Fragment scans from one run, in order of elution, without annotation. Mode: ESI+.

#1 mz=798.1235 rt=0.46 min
top (60-100%): [160.0754]
mid (5-25%): [161.0788 / 177.1027 / 622.0301]
low (0-5%): [623.0330]

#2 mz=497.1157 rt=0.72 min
top (60-100%): [136.0617]
mid (5-25%): [84.0454 / 130.0513 / 137.0640 / 142.0867 / 177.0307 / 261.1213 / 293.0951 / 348.0707 / 437.1469]

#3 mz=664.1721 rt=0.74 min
top (60-100%): [437.1526 / 566.1955 / 622.0261]
mid (5-25%): [177.0321 / 293.0952 / 438.1547 / 540.0107 / 567.1994 / 568.1984 / 664.1699]

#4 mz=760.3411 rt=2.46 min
top (60-100%): [213.0868 / 760.3405]
high (25-60%): [129.1016 / 185.0910 / 326.1709 / 377.2035]
mid (5-25%): [86.0974 / 230.1505 / 249.1067 / 454.2292]

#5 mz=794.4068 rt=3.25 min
top (60-100%): [299.1718 / 368.1931 / 386.2017 / 794.4033]
high (25-60%): [200.1019 / 282.1451 / 351.1665 / 369.1812 / 467.2616 / 485.2734]

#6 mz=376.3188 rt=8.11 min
top (60-100%): [376.3174]
mid (5-25%): [333.1542 / 335.1677 / 337.2050 / 339.2169 / 351.1634]
low (0-5%): [336.1678 / 353.1771]

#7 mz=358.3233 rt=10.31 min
top (60-100%): [219.1744]
mid (5-25%): [203.1441 / 217.1598 / 220.1776 / 273.2202 / 343.3003]
low (0-5%): [115.9644]

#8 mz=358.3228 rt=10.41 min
top (60-100%): [219.1741]
mid (5-25%): [203.1431 / 220.1790 / 273.2210 / 343.2991]
low (0-5%): [161.0956 / 163.1095 / 204.1480 / 205.1590 / 217.1588]

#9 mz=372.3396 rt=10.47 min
top (60-100%): [233.1893]
high (25-60%): [217.1583]
mid (5-25%): [218.1645 / 234.1946]
low (0-5%): [173.1355 / 175.1123 / 177.1284 / 357.3210]

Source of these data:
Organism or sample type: Mus musculus
Mass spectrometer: impact
Preparation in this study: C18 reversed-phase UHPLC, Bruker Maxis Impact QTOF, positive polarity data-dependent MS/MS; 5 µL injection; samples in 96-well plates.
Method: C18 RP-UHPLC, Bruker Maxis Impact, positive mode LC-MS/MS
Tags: GNPS, Metabolomics, mus musculus
